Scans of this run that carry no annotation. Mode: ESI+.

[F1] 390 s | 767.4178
184.0741 <58> 185.0767 <8> 339.2890 <6> 340.2936 <5> 625.5196 <15> 626.5247 <100>

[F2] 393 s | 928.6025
184.0737 <15> 734.5707 <100> 928.6017 <19>

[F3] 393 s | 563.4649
81.0749 <3> 121.1022 <3> 133.1031 <7> 261.2240 <3> 262.2567 <4> 263.2593 <4> 264.2680 <3> 264.3006 <4> 283.2269 <8> 285.2429 <11> 337.2726 <4> 419.3153 <7> 489.4265 <3> 489.4447 <16> 545.4585 <47> 545.4859 <6> 545.5101 <16> 563.4662 <100>

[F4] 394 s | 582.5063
153.1446 <5> 263.2334 <8> 264.2742 <4> 283.2281 <17> 284.2289 <19> 285.2390 <23> 336.2646 <11> 337.2770 <14> 338.2797 <22> 339.2842 <17> 379.2903 <5> 534.5261 <6> 547.4623 <100> 564.5287 <15> 565.4791 <32> 582.5023 <71>

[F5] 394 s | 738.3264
125.0003 <6> 184.0738 <100> 185.0782 <20> 186.0766 <24> 734.5658 <6>

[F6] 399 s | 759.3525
184.0739 <100> 185.0764 <11>

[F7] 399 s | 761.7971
86.0987 <4> 125.0008 <11> 184.0741 <100> 184.8565 <9> 184.9663 <5> 185.0757 <35> 759.1767 <18>

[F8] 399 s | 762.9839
125.0007 <5> 184.0743 <100> 185.0771 <31> 186.0785 <11>

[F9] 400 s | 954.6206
184.0736 <14> 760.5871 <100> 954.6133 <18>

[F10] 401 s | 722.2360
109.0992 <6> 184.0715 <8> 257.2505 <25> 266.2822 <13> 311.2580 <31> 313.2717 <64> 337.2755 <100> 364.2631 <15> 388.2711 <47> 579.5386 <9> 583.5049 <10>

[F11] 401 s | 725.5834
203.1796 <6> 266.2848 <6> 267.2879 <5> 269.2267 <4> 279.2683 <4> 361.2749 <82> 362.2787 <100> 364.2621 <58> 365.2655 <47> 484.2834 <5> 485.2862 <9> 584.5128 <44> 707.5202 <9>

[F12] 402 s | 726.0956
203.1799 <5> 266.2845 <7> 267.2904 <7> 279.2691 <5> 361.2755 <83> 362.2791 <100> 363.2813 <5> 364.2624 <54> 365.2658 <44> 439.3027 <4> 485.2869 <7> 584.5131 <42> 585.5238 <7> 707.5189 <8>

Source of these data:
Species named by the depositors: Homo sapiens/Rattus norvegicus
Method: QTOF positive mode
Study: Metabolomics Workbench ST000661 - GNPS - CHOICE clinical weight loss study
